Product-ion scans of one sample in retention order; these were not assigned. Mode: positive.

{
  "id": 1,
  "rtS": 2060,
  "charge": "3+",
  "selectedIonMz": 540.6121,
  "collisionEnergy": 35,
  "mz_values": [164.2969, 167.1575, 187.3660, 192.2701, 239.5504, 241.0523, 245.8035, 289.0152, 314.7483, 327.2838, 380.0272, 381.5438, 397.0370, 399.3297, 443.3273, 451.2800, 466.4298, 480.5162, 512.3525, 522.4296, 523.3295, 525.0082, 872.6345],
  "intensity_values": [164, 387, 450, 314, 268, 205, 268, 615, 154, 841, 249, 809, 513, 610, 90, 1000, 175, 260, 302, 186, 460, 133, 534]
}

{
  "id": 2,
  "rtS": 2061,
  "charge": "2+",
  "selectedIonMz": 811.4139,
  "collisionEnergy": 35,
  "mz_values": [665.7632, 666.4523, 680.1321, 681.0391, 722.7231, 727.7293, 736.6146, 737.5031, 787.8831, 788.5606, 793.1857, 801.6671, 1065.4778, 1066.5138, 1164.4834, 1165.5615, 1221.4998, 1222.5686],
  "intensity_values": [57, 104, 539, 112, 101, 53, 1000, 174, 68, 137, 62, 69, 84, 58, 139, 125, 51, 53]
}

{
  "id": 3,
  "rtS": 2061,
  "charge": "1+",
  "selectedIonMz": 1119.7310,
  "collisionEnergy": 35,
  "mz_values": [610.1494, 643.4633, 654.1729, 786.4869, 795.3112, 811.3025, 829.6421, 877.7031, 881.3688, 887.5220, 890.4949, 948.5050, 1054.5291, 1055.2234, 1065.4385, 1071.1501, 1091.8584, 1101.4226],
  "intensity_values": [100, 210, 287, 427, 1000, 65, 71, 230, 475, 150, 146, 191, 81, 408, 224, 136, 162, 372]
}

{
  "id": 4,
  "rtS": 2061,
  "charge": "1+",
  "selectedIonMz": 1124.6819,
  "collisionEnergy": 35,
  "mz_values": [994.6366, 995.6610, 1065.6287, 1066.6396, 1105.6436, 1106.7192],
  "intensity_values": [53, 59, 616, 1000, 125, 263]
}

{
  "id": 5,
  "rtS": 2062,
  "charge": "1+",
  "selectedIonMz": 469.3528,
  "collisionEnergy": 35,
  "mz_values": [194.1164, 230.9981, 247.1280, 284.2262, 287.1107, 290.7778, 311.1277, 313.3430, 329.0643, 333.0664, 335.2048, 349.0060, 357.0796, 358.6599, 365.2718, 377.3580, 379.0270, 387.2268, 388.3567, 391.1227, 395.2346, 412.8770, 418.2433, 425.1089, 426.4787, 433.1765, 451.2929, 452.2551],
  "intensity_values": [95, 724, 277, 149, 325, 300, 109, 385, 190, 304, 287, 268, 530, 343, 206, 140, 171, 494, 277, 237, 473, 250, 384, 144, 167, 167, 1000, 351]
}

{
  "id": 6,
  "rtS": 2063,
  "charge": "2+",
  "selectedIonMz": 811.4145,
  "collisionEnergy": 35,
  "mz_values": [308.2137, 665.8430, 666.4433, 680.2049, 680.8930, 722.8419, 728.1646, 736.7333, 737.5698, 788.2612, 788.9905, 793.5992, 801.9642, 1065.5227, 1066.5969, 1164.5828, 1165.5393, 1166.5957, 1221.5743, 1222.4816, 1223.4705],
  "intensity_values": [44, 67, 156, 581, 131, 159, 76, 1000, 409, 168, 65, 137, 62, 51, 67, 100, 181, 50, 44, 91, 44]
}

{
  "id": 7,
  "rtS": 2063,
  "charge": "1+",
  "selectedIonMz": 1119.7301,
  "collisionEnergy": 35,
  "mz_values": [440.0912, 478.9797, 486.1379, 588.3992, 714.4275, 794.5399, 795.5225, 833.1823, 850.7166, 877.9750, 910.5957, 957.2859, 972.6295, 985.6918, 1008.2119, 1008.8695, 1071.7513, 1078.3317, 1101.5641],
  "intensity_values": [65, 56, 301, 169, 85, 205, 229, 119, 123, 81, 147, 1000, 137, 65, 237, 161, 421, 402, 509]
}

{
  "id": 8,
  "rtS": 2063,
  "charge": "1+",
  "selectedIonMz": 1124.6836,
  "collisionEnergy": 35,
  "mz_values": [994.6150, 995.6316, 1065.6243, 1066.6228, 1105.6689, 1106.6667],
  "intensity_values": [51, 67, 678, 1000, 151, 241]
}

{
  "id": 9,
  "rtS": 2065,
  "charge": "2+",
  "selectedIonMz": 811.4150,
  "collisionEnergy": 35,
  "mz_values": [665.7794, 666.4902, 680.1400, 680.9479, 722.7001, 736.6325, 737.4903, 788.1602, 793.2390, 801.6623, 1065.4830, 1066.5662, 1164.5165, 1165.5775, 1166.5540, 1221.6265, 1222.5824],
  "intensity_values": [73, 92, 434, 94, 97, 1000, 232, 175, 76, 50, 58, 55, 137, 129, 46, 50, 47]
}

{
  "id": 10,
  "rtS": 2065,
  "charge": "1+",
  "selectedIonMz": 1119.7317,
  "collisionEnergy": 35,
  "mz_values": [388.4644, 536.1472, 569.6030, 626.1005, 654.5426, 723.7576, 789.5908, 795.1305, 863.3240, 875.6146, 939.1477, 956.8701, 957.5083, 1008.5771, 1045.3032, 1048.6469, 1082.8518, 1096.2332, 1101.6709],
  "intensity_values": [222, 157, 115, 90, 140, 146, 273, 596, 169, 68, 64, 1000, 419, 79, 79, 325, 140, 461, 213]
}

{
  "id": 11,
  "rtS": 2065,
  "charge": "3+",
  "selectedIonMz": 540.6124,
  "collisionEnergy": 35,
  "mz_values": [184.0529, 189.6707, 282.3146, 284.3430, 289.2005, 291.5062, 293.2927, 303.1810, 310.3660, 316.2043, 336.8837, 345.2390, 348.0823, 383.3950, 396.1760, 414.2523, 452.3870, 461.4075, 472.2131, 480.9214, 483.0453, 486.0558, 494.1343, 509.1492, 510.2981, 513.6736, 522.4178, 745.6094],
  "intensity_values": [465, 255, 208, 625, 184, 325, 172, 287, 251, 240, 521, 383, 210, 129, 242, 141, 354, 163, 522, 596, 151, 882, 543, 498, 600, 1000, 481, 398]
}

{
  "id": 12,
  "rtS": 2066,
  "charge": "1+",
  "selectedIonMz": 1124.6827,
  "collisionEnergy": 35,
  "mz_values": [994.6527, 995.5891, 1065.6807, 1066.6442, 1105.6599, 1106.6080],
  "intensity_values": [61, 74, 940, 1000, 211, 277]
}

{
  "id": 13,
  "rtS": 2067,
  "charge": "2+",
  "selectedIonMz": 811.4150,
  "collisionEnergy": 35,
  "mz_values": [666.0572, 679.8258, 680.5569, 722.6317, 736.6069, 737.4537, 788.1107, 788.9167, 793.6107, 801.8264, 1065.4363, 1066.4136, 1164.5205, 1165.5762, 1221.5786, 1222.5275],
  "intensity_values": [139, 271, 319, 128, 1000, 189, 217, 60, 101, 72, 66, 45, 152, 106, 66, 51]
}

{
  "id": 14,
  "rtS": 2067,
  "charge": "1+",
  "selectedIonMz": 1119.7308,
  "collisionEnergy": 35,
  "mz_values": [582.4263, 706.6559, 764.0365, 795.2946, 798.7641, 819.7306, 850.3060, 921.0760, 921.7493, 956.9470, 957.5907, 963.5958, 989.9291, 998.9792, 1019.3888, 1086.7864, 1089.3967],
  "intensity_values": [44, 203, 42, 1000, 68, 61, 86, 66, 47, 416, 337, 79, 161, 63, 80, 80, 115]
}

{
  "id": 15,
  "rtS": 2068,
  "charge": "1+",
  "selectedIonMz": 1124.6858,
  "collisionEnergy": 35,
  "mz_values": [995.5829, 1038.6398, 1065.6277, 1066.6378, 1096.7599, 1105.6531, 1106.6541],
  "intensity_values": [76, 48, 409, 1000, 41, 103, 250]
}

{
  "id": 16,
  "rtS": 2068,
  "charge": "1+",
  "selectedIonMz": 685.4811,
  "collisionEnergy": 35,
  "mz_values": [317.2961, 447.0691, 473.2575, 499.4078, 554.3687, 563.5296, 573.4008, 585.8799, 587.2950, 606.3640, 649.7740, 651.5081, 667.3171, 668.1590, 669.6789],
  "intensity_values": [314, 123, 58, 94, 114, 49, 1000, 45, 231, 120, 76, 60, 152, 73, 65]
}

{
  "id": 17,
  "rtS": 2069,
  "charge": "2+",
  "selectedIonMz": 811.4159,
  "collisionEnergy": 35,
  "mz_values": [665.8605, 666.5350, 679.8060, 680.4527, 722.7474, 728.0094, 736.6619, 737.5517, 788.2160, 789.0629, 793.2134, 794.0369, 801.5558, 1065.5214, 1164.5388, 1165.5646, 1166.5634, 1221.7402, 1222.6152],
  "intensity_values": [49, 102, 211, 408, 100, 70, 1000, 236, 167, 63, 74, 72, 43, 73, 144, 152, 53, 58, 61]
}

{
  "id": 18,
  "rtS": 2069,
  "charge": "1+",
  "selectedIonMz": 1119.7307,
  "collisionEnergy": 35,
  "mz_values": [567.3134, 670.1188, 705.7570, 760.2561, 777.1840, 794.2426, 795.3075, 867.5765, 878.3895, 885.7441, 917.6626, 921.4830, 939.3573, 956.6838, 957.3969, 987.6865, 1022.0581, 1065.6475, 1073.7262, 1083.0973, 1091.6641],
  "intensity_values": [148, 70, 53, 103, 162, 500, 676, 88, 105, 60, 73, 58, 69, 319, 1000, 46, 67, 80, 103, 136, 133]
}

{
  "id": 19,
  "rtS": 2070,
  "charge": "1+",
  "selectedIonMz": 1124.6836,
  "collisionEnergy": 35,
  "mz_values": [994.5940, 995.5916, 1065.6873, 1066.6409, 1105.6362, 1106.5977],
  "intensity_values": [60, 70, 744, 1000, 156, 268]
}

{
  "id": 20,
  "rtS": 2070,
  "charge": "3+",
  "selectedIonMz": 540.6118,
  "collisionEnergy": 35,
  "mz_values": [209.2117, 232.3106, 265.2780, 283.2749, 315.4168, 344.4236, 355.8837, 364.2317, 388.0449, 409.3898, 419.0079, 468.6972, 470.3866, 482.2336, 491.6335, 494.0730, 522.2634, 523.2430, 525.2526, 674.1235, 808.0346, 952.8840],
  "intensity_values": [111, 234, 111, 165, 143, 196, 89, 80, 125, 211, 157, 418, 134, 311, 157, 297, 1000, 104, 97, 294, 464, 203]
}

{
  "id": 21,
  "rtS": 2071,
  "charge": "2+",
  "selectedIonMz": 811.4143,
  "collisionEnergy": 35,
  "mz_values": [665.7968, 666.5272, 680.0789, 680.9371, 722.6435, 723.5384, 728.0236, 736.3106, 737.0076, 787.8016, 788.5322, 793.1313, 793.9527, 802.1541, 994.4680, 1065.4894, 1066.5701, 1164.5054, 1165.5870, 1166.5392, 1221.5979, 1222.5785],
  "intensity_values": [114, 141, 746, 111, 196, 40, 87, 872, 1000, 166, 181, 96, 52, 76, 62, 113, 76, 275, 172, 45, 98, 76]
}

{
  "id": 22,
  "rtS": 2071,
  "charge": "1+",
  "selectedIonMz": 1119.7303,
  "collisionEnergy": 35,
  "mz_values": [470.4122, 524.0629, 529.2895, 542.1106, 574.0059, 649.5359, 706.2999, 732.7379, 764.1432, 794.3323, 795.1936, 818.3887, 819.6981, 828.7567, 837.6154, 875.2174, 902.9111, 957.2559, 972.0273, 990.7302, 1005.4507, 1020.4792, 1035.5415, 1057.3521, 1062.4146, 1065.4685, 1083.3289, 1101.7378],
  "intensity_values": [77, 90, 82, 192, 61, 60, 120, 79, 58, 277, 593, 77, 66, 56, 200, 104, 57, 1000, 57, 64, 58, 60, 135, 132, 77, 181, 192, 128]
}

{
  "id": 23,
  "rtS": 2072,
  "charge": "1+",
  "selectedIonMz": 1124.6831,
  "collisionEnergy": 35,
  "mz_values": [994.5575, 995.6663, 1038.5920, 1065.6278, 1066.6049, 1105.6614, 1106.6401],
  "intensity_values": [69, 71, 42, 825, 1000, 206, 231]
}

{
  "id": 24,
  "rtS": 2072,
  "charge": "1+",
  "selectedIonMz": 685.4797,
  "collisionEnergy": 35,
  "mz_values": [208.0013, 261.1468, 317.3340, 400.2844, 429.3337, 430.2636, 442.4841, 464.1877, 475.0909, 476.2419, 506.5229, 539.0667, 569.3039, 572.9030, 573.5126, 587.3931, 644.6239, 649.1547, 653.4288, 666.9743, 676.7012],
  "intensity_values": [56, 41, 471, 41, 100, 42, 40, 46, 47, 153, 66, 40, 105, 115, 1000, 574, 48, 51, 45, 283, 88]
}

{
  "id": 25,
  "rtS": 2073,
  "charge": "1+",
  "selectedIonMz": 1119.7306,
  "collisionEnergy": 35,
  "mz_values": [543.4324, 706.3956, 759.4595, 776.8014, 785.0092, 794.4364, 795.5148, 914.6566, 921.4968, 956.1672, 957.3492, 1008.8018, 1053.4110, 1082.9937],
  "intensity_values": [85, 54, 49, 75, 49, 146, 293, 46, 116, 67, 1000, 40, 61, 60]
}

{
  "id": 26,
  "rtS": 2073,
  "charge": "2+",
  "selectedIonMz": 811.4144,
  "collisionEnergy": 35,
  "mz_values": [666.1281, 680.1020, 680.9871, 722.6802, 727.9680, 736.6196, 737.4356, 787.9405, 788.6484, 793.3177, 1065.4426, 1066.4795, 1164.5679, 1165.5103, 1221.6288],
  "intensity_values": [109, 465, 77, 85, 69, 1000, 194, 88, 109, 79, 67, 48, 137, 110, 47]
}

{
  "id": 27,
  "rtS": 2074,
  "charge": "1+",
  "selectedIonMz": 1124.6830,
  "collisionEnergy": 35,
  "mz_values": [994.5619, 995.5903, 1038.6259, 1065.6301, 1066.5894, 1096.6547, 1105.6228, 1106.6187],
  "intensity_values": [59, 72, 44, 687, 1000, 46, 159, 257]
}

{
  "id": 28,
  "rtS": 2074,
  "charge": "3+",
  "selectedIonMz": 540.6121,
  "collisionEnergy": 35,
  "mz_values": [167.4252, 240.0744, 271.1028, 280.3648, 282.9041, 321.3790, 324.4979, 327.3137, 331.1198, 379.3278, 395.2463, 406.8395, 408.1949, 485.4892, 497.2843, 499.3234, 501.8895, 521.9160, 523.3100, 531.0000, 556.2529, 679.8608],
  "intensity_values": [276, 250, 917, 491, 97, 974, 224, 352, 120, 1000, 685, 628, 698, 123, 930, 251, 159, 839, 926, 710, 419, 221]
}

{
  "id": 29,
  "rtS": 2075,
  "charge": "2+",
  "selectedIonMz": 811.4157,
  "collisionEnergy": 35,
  "mz_values": [666.1019, 679.8618, 680.5010, 722.6780, 723.5453, 727.7766, 736.6312, 737.4672, 788.1655, 793.7482, 801.7643, 1065.5858, 1066.4768, 1164.5397, 1165.6099, 1221.5393, 1222.6123],
  "intensity_values": [119, 237, 381, 104, 51, 53, 1000, 202, 200, 116, 58, 50, 44, 161, 117, 48, 53]
}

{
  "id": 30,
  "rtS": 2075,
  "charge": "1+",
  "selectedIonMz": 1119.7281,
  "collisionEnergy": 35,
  "mz_values": [485.2560, 529.4958, 576.3351, 763.5759, 777.4893, 794.4376, 795.3332, 828.2379, 841.6562, 885.5819, 911.8622, 925.4027, 946.6947, 956.5933, 957.3234, 990.4556, 1044.3469, 1055.3810, 1061.8551, 1075.7119, 1079.6443, 1091.9697],
  "intensity_values": [93, 104, 185, 365, 203, 703, 375, 85, 177, 49, 106, 176, 263, 584, 1000, 154, 155, 268, 41, 113, 159, 314]
}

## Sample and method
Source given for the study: Brassica oleracea var. capitata
Mass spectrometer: LTQ-FT (Thermo Fisher Scientific)
Run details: organism: Brassica oleracea var. capitata; tissue: leaf; cultivar: K7-705
Study: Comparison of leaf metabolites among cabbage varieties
